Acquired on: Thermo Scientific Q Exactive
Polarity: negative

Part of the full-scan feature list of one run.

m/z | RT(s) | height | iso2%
188.017 | 395 | 3.1e4 | -
78.919 | 395 | 3.1e4 | -
96.045 | 396 | 1.8e5 | -
182.009 | 396 | 9.0e4 | -
100.040 | 396 | 4.6e4 | -
134.895 | 396 | 3.5e4 | -
140.035 | 396 | 2.9e5 | -
94.030 | 396 | 1.1e5 | -
144.027 | 396 | 3.9e4 | -
83.001 | 397 | 5.5e4 | -
194.906 | 397 | 4.1e4 | -
208.020 | 397 | 3.9e4 | -
141.071 | 398 | 2.8e5 | -
187.097 | 398 | 1.9e5 | -
125.097 | 400 | 3.7e4 | -
117.010 | 401 | 3.9e4 | -
187.061 | 403 | 8.7e4 | -
219.087 | 403 | 6.5e4 | -
181.134 | 403 | 4.5e4 | -
71.013 | 403 | 2.5e5 | -
118.014 | 403 | 1.9e5 | -
348.087 | 403 | 5.4e4 | -
123.947 | 404 | 7.8e4 | -
191.020 | 404 | 3.1e4 | -
133.064 | 405 | 6.9e4 | -
165.038 | 405 | 5.8e4 | -
125.946 | 405 | 4.5e4 | -
83.050 | 405 | 3.2e4 | -
134.866 | 405 | 2.7e5 | -
83.001 | 405 | 5.3e4 | -
148.052 | 405 | 3.3e4 | -
173.082 | 406 | 8.0e4 | -
187.109 | 406 | 4.4e4 | -
144.975 | 406 | 3.2e4 | -
398.119 | 407 | 5.1e4 | -
80.917 | 407 | 3.3e4 | -
135.021 | 408 | 2.2e5 | -
123.858 | 408 | 9.1e4 | -
135.019 | 408 | 8.7e4 | -
125.854 | 408 | 6.7e4 | -
120.987 | 408 | 3.0e4 | -
148.052 | 409 | 5.0e4 | -
205.071 | 409 | 1.2e5 | -
133.063 | 410 | 9.2e4 | -
189.077 | 411 | 5.1e4 | -
132.965 | 411 | 7.2e4 | -
256.091 | 411 | 5.9e4 | -
176.817 | 411 | 4.7e4 | -
226.801 | 412 | 1.1e5 | -
187.109 | 412 | 5.3e4 | -
175.091 | 412 | 3.2e4 | -
236.879 | 412 | 7.8e4 | -
228.798 | 412 | 3.5e4 | -
245.845 | 413 | 8.0e4 | -
152.919 | 413 | 6.4e4 | -
178.815 | 413 | 6.0e4 | -
273.052 | 414 | 1.1e5 | -
125.945 | 414 | 8.0e4 | -
355.055 | 414 | 3.4e4 | -
247.843 | 414 | 8.0e4 | -
249.840 | 414 | 3.3e4 | -
207.081 | 415 | 6.7e4 | -
217.071 | 415 | 3.8e4 | -
150.921 | 415 | 1.2e5 | -
123.858 | 415 | 1.0e5 | -
125.855 | 415 | 8.0e4 | -
187.109 | 416 | 3.9e4 | -
104.021 | 417 | 1.6e5 | -
148.052 | 417 | 3.4e4 | -
105.017 | 418 | 3.1e5 | -
119.976 | 418 | 3.2e4 | -
101.061 | 420 | 9.2e4 | -
123.947 | 420 | 8.1e4 | -
125.945 | 420 | 6.3e4 | -
133.064 | 420 | 3.6e4 | -
179.038 | 420 | 1.4e5 | -
84.022 | 420 | 3.2e4 | -
83.001 | 421 | 5.2e4 | -
296.051 | 422 | 8.1e4 | -
131.035 | 422 | 3.1e5 | -
320.092 | 423 | 1.9e5 | -
83.049 | 423 | 4.3e4 | -
243.010 | 423 | 5.7e4 | -
88.988 | 423 | 4.8e4 | -
348.106 | 423 | 3.7e4 | -
369.084 | 423 | 3.4e4 | -
144.066 | 424 | 1.3e5 | -
87.045 | 425 | 9.0e4 | -
170.046 | 425 | 5.4e4 | -
141.070 | 425 | 3.4e5 | -
347.103 | 425 | 3.0e5 | -
140.962 | 426 | 9.1e4 | -
394.135 | 426 | 3.0e4 | -
141.070 | 428 | 3.2e5 | -
404.104 | 429 | 5.4e4 | -
341.108 | 429 | 2.2e5 | -
299.201 | 429 | 3.7e4 | -
242.051 | 429 | 3.0e4 | -
166.014 | 430 | 3.1e5 | -
156.998 | 430 | 6.8e4 | -
483.132 | 430 | 4.4e4 | -
180.059 | 431 | 5.6e4 | -
141.070 | 431 | 3.4e5 | -
129.019 | 431 | 2.8e5 | -
122.025 | 431 | 1.4e5 | -
99.009 | 431 | 1.3e5 | -
193.035 | 432 | 1.6e5 | -
240.080 | 432 | 4.9e4 | -
212.093 | 433 | 9.1e4 | -
141.070 | 434 | 3.2e5 | -
161.045 | 436 | 3.2e5 | -
148.033 | 436 | 4.1e4 | -
224.803 | 437 | 2.2e5 | -
140.962 | 437 | 1.3e5 | -
141.070 | 439 | 3.3e5 | -
123.947 | 440 | 8.9e4 | -
83.049 | 440 | 4.3e4 | -
227.793 | 441 | 4.1e4 | -
140.963 | 442 | 3.0e5 | -
123.858 | 442 | 8.8e4 | -
134.866 | 443 | 2.3e5 | -
225.795 | 443 | 1.6e5 | -
132.965 | 443 | 4.8e4 | -
145.990 | 443 | 4.1e4 | -
223.798 | 444 | 3.2e5 | -
221.800 | 444 | 3.0e5 | -
169.849 | 446 | 1.0e5 | -
124.899 | 446 | 3.8e4 | -
182.009 | 446 | 8.6e4 | -
83.000 | 446 | 5.1e4 | -
140.963 | 447 | 3.2e5 | -
123.858 | 447 | 1.0e5 | -
145.989 | 447 | 9.5e4 | -
120.987 | 447 | 3.0e4 | -
215.837 | 448 | 2.8e5 | -
216.830 | 448 | 1.1e5 | -
288.120 | 448 | 6.5e4 | -
413.123 | 448 | 4.8e4 | -
519.074 | 448 | 4.1e4 | -
206.058 | 448 | 3.8e4 | -
227.793 | 448 | 3.3e4 | -
212.835 | 449 | 3.1e5 | -
214.833 | 449 | 2.9e5 | -
250.030 | 449 | 2.3e5 | -
149.056 | 449 | 1.1e5 | -
315.081 | 449 | 6.5e4 | -
332.034 | 449 | 5.1e4 | -
147.043 | 449 | 3.6e4 | -
228.049 | 449 | 1.5e5 | -
231.023 | 449 | 1.2e5 | -
337.062 | 449 | 5.7e4 | -
359.044 | 449 | 5.5e4 | -
497.093 | 449 | 4.1e4 | -
290.023 | 450 | 4.8e4 | -
144.030 | 450 | 3.0e4 | -
141.070 | 451 | 3.1e5 | -
217.836 | 451 | 1.3e5 | -
167.851 | 452 | 8.1e4 | -
145.990 | 452 | 7.4e4 | -
125.855 | 452 | 6.9e4 | -
83.001 | 452 | 4.4e4 | -
413.170 | 452 | 4.2e4 | -
430.390 | 452 | 3.4e4 | -
335.171 | 452 | 3.0e4 | -
140.963 | 453 | 3.2e5 | -
125.945 | 453 | 7.1e4 | -
664.117 | 453 | 5.5e4 | -
173.056 | 453 | 5.7e4 | -
179.038 | 455 | 1.7e5 | -
133.032 | 455 | 3.1e4 | -
105.960 | 455 | 4.2e4 | -
304.060 | 456 | 7.8e4 | -
305.904 | 456 | 7.4e4 | -
613.159 | 456 | 3.3e4 | -
353.149 | 456 | 3.1e4 | -
141.070 | 456 | 3.1e5 | -
329.062 | 456 | 8.2e4 | -
71.013 | 457 | 2.3e5 | -
74.024 | 457 | 1.1e5 | -
72.993 | 457 | 1.1e5 | -
140.964 | 458 | 2.1e5 | -
118.014 | 458 | 1.5e5 | -
236.988 | 458 | 1.1e5 | -
432.043 | 458 | 7.0e4 | -
657.123 | 458 | 3.7e4 | -
125.950 | 458 | 3.0e4 | -
272.088 | 458 | 1.6e5 | -
321.087 | 458 | 1.3e5 | -
410.061 | 458 | 8.0e4 | -
95.952 | 458 | 6.8e4 | -
279.034 | 458 | 4.9e4 | -
679.105 | 458 | 4.4e4 | -
330.054 | 458 | 3.6e4 | -
235.991 | 458 | 3.6e4 | -
159.010 | 458 | 3.5e4 | -
344.032 | 458 | 3.5e4 | -
288.066 | 458 | 3.3e4 | -
350.040 | 459 | 1.6e5 | -
100.004 | 459 | 6.0e4 | -
307.073 | 459 | 5.7e4 | -
289.129 | 459 | 4.9e4 | -
133.063 | 459 | 3.2e5 | -
132.966 | 459 | 2.9e5 | -
79.957 | 459 | 1.1e5 | -
305.906 | 459 | 6.3e4 | -
372.022 | 459 | 4.8e4 | -
635.141 | 459 | 4.3e4 | -
224.067 | 460 | 3.2e4 | -
133.063 | 461 | 1.8e5 | -
135.040 | 461 | 5.2e4 | -
410.563 | 462 | 4.1e4 | -
141.071 | 462 | 3.2e5 | -
403.555 | 462 | 5.7e4 | -
241.217 | 462 | 3.0e4 | -
88.040 | 463 | 8.1e4 | -
140.963 | 464 | 3.0e5 | -
123.858 | 465 | 8.6e4 | -
125.855 | 465 | 6.6e4 | -
171.848 | 465 | 3.4e4 | -
140.963 | 466 | 2.8e5 | -
140.964 | 468 | 2.8e5 | -
74.024 | 468 | 1.1e5 | -
140.963 | 469 | 3.2e5 | -
83.001 | 469 | 4.8e4 | -
140.963 | 473 | 2.2e5 | -
141.071 | 474 | 3.1e5 | -
182.043 | 474 | 3.8e4 | -
142.051 | 475 | 4.5e4 | -
125.946 | 476 | 5.0e4 | -
125.855 | 477 | 6.2e4 | -
83.001 | 477 | 4.7e4 | -
186.104 | 477 | 1.7e5 | -
123.946 | 477 | 7.4e4 | -
141.070 | 478 | 2.8e5 | -
162.960 | 478 | 3.8e4 | -
225.796 | 479 | 1.3e5 | -
140.963 | 480 | 3.1e5 | -
179.038 | 480 | 1.5e5 | -
394.136 | 481 | 3.5e4 | -
159.869 | 482 | 5.7e4 | -
270.942 | 484 | 5.0e4 | -
141.070 | 485 | 3.1e5 | -
310.935 | 485 | 3.0e4 | -
223.798 | 486 | 2.2e5 | -
203.930 | 486 | 3.1e4 | -
140.963 | 488 | 3.1e5 | -
133.064 | 490 | 3.0e4 | -
204.971 | 491 | 1.3e5 | -
123.858 | 491 | 8.6e4 | -
125.855 | 491 | 6.3e4 | -
156.998 | 493 | 5.7e4 | -
217.108 | 493 | 4.1e4 | -
302.534 | 494 | 4.0e4 | -
175.036 | 494 | 3.0e4 | -
83.001 | 494 | 5.6e4 | -
219.562 | 494 | 3.6e4 | -
120.987 | 494 | 3.1e4 | -
140.964 | 495 | 3.3e5 | -
247.119 | 495 | 3.1e4 | -
606.074 | 496 | 1.2e5 | -
382.550 | 496 | 2.7e5 | -
179.038 | 496 | 1.5e5 | -
242.176 | 496 | 8.7e4 | -
403.556 | 497 | 2.2e5 | -
84.028 | 497 | 1.3e5 | -
277.129 | 497 | 9.2e4 | -
413.124 | 497 | 6.6e4 | -
206.058 | 497 | 5.2e4 | -
247.843 | 498 | 6.2e4 | -
155.066 | 498 | 3.2e4 | -
304.115 | 499 | 8.3e4 | -
404.057 | 499 | 6.3e4 | -
140.964 | 499 | 3.2e5 | -
245.845 | 500 | 6.7e4 | -
123.946 | 501 | 8.4e4 | -
83.049 | 501 | 5.6e4 | -
217.108 | 501 | 5.0e4 | -
121.072 | 501 | 3.1e4 | -
122.033 | 501 | 1.9e5 | -
136.862 | 501 | 6.6e4 | -
271.999 | 501 | 6.4e4 | -
238.877 | 501 | 6.3e4 | -
172.961 | 501 | 3.0e4 | -
226.801 | 502 | 1.0e5 | -
123.858 | 502 | 7.8e4 | -
83.001 | 502 | 5.5e4 | -
120.987 | 502 | 3.0e4 | -
106.041 | 502 | 1.2e5 | -
178.815 | 502 | 3.4e4 | -
134.866 | 503 | 2.3e5 | -
151.026 | 503 | 6.2e4 | -
303.145 | 503 | 3.2e4 | -
136.863 | 504 | 2.3e5 | -
118.942 | 504 | 8.0e4 | -
216.909 | 504 | 7.4e4 | -
238.891 | 504 | 4.9e4 | -
98.964 | 504 | 4.8e4 | -
138.860 | 504 | 3.9e4 | -
202.029 | 504 | 3.8e4 | -
141.071 | 504 | 3.3e5 | -
98.956 | 504 | 2.9e5 | -
200.945 | 504 | 2.3e5 | -
103.957 | 504 | 2.2e5 | -
178.963 | 504 | 1.6e5 | -
282.948 | 504 | 1.0e5 | -
260.873 | 504 | 6.9e4 | -
97.960 | 504 | 4.3e4 | -
194.928 | 504 | 4.0e4 | -
322.941 | 504 | 3.8e4 | -
240.938 | 504 | 3.8e4 | -
159.887 | 504 | 3.4e4 | -
180.924 | 505 | 1.8e5 | -
270.003 | 505 | 1.6e5 | -
276.931 | 505 | 3.7e4 | -
156.912 | 505 | 3.6e4 | -
179.038 | 505 | 1.7e5 | -
182.922 | 505 | 5.7e4 | -
314.946 | 505 | 5.2e4 | -
105.955 | 506 | 1.1e5 | -
123.946 | 506 | 6.7e4 | -
78.959 | 507 | 1.9e5 | -
202.026 | 507 | 6.6e4 | -
110.985 | 507 | 1.6e5 | -
228.799 | 507 | 3.2e4 | -
123.858 | 508 | 6.6e4 | -
125.855 | 508 | 4.9e4 | -
189.052 | 508 | 4.1e4 | -
182.920 | 508 | 3.5e4 | -
92.025 | 510 | 5.6e4 | -
141.071 | 510 | 3.3e5 | -
283.029 | 510 | 3.0e4 | -
613.140 | 511 | 3.0e4 | -
140.963 | 513 | 3.3e5 | -
120.987 | 513 | 3.0e4 | -
123.947 | 514 | 5.4e4 | -
125.946 | 514 | 4.3e4 | -
83.001 | 514 | 3.4e4 | -
125.855 | 514 | 3.3e4 | -
346.056 | 514 | 3.4e5 | -
383.052 | 515 | 2.1e5 | -
766.108 | 515 | 4.9e4 | -
393.541 | 515 | 3.8e4 | -
140.963 | 516 | 3.2e5 | -
219.562 | 517 | 5.9e4 | -
628.056 | 518 | 4.1e4 | -
256.020 | 518 | 3.4e4 | -
606.074 | 518 | 3.1e5 | -
141.071 | 518 | 3.1e5 | -
302.534 | 518 | 8.2e4 | -
171.006 | 519 | 2.5e5 | -
182.922 | 519 | 3.2e4 | -
141.071 | 520 | 3.0e5 | -
175.025 | 521 | 5.6e4 | -
236.971 | 521 | 4.2e4 | -
179.038 | 522 | 1.7e5 | -
217.072 | 522 | 5.2e4 | -
218.006 | 524 | 1.5e5 | -
540.053 | 524 | 1.5e5 | -
83.001 | 524 | 4.7e4 | -
140.963 | 524 | 3.0e5 | -
203.056 | 524 | 7.2e4 | -
744.105 | 524 | 5.1e4 | -
220.996 | 525 | 5.5e4 | -
684.084 | 525 | 3.3e4 | -
174.992 | 525 | 2.6e5 | -
141.071 | 528 | 2.8e5 | -
187.905 | 528 | 4.1e4 | -
97.931 | 529 | 3.2e4 | -
337.001 | 530 | 4.4e4 | -
300.049 | 530 | 3.4e4 | -
182.922 | 530 | 3.1e4 | -
83.050 | 530 | 3.0e4 | -
140.963 | 530 | 3.0e5 | -
159.939 | 530 | 2.0e5 | -
323.029 | 530 | 5.7e4 | -
83.001 | 530 | 4.6e4 | -
161.936 | 530 | 4.2e4 | -
256.996 | 530 | 4.1e4 | -
120.987 | 530 | 3.0e4 | -
144.916 | 531 | 5.0e4 | -
142.925 | 531 | 3.4e4 | -
179.038 | 532 | 1.6e5 | -
299.006 | 532 | 9.2e4 | -
141.070 | 532 | 2.9e5 | -
613.140 | 532 | 6.4e4 | -
221.060 | 532 | 4.0e4 | -
228.932 | 532 | 3.0e4 | -
175.015 | 533 | 3.3e4 | -
122.033 | 534 | 1.7e5 | -
118.927 | 534 | 4.2e4 | -
111.009 | 535 | 9.6e4 | -
176.019 | 535 | 6.9e4 | -
100.926 | 535 | 6.5e4 | -
570.064 | 535 | 3.2e4 | -
571.068 | 536 | 3.4e5 | -
565.048 | 536 | 1.6e5 | 9
568.058 | 536 | 6.6e4 | -
593.050 | 536 | 4.5e4 | -
132.982 | 537 | 4.6e4 | -
148.906 | 538 | 8.6e4 | -
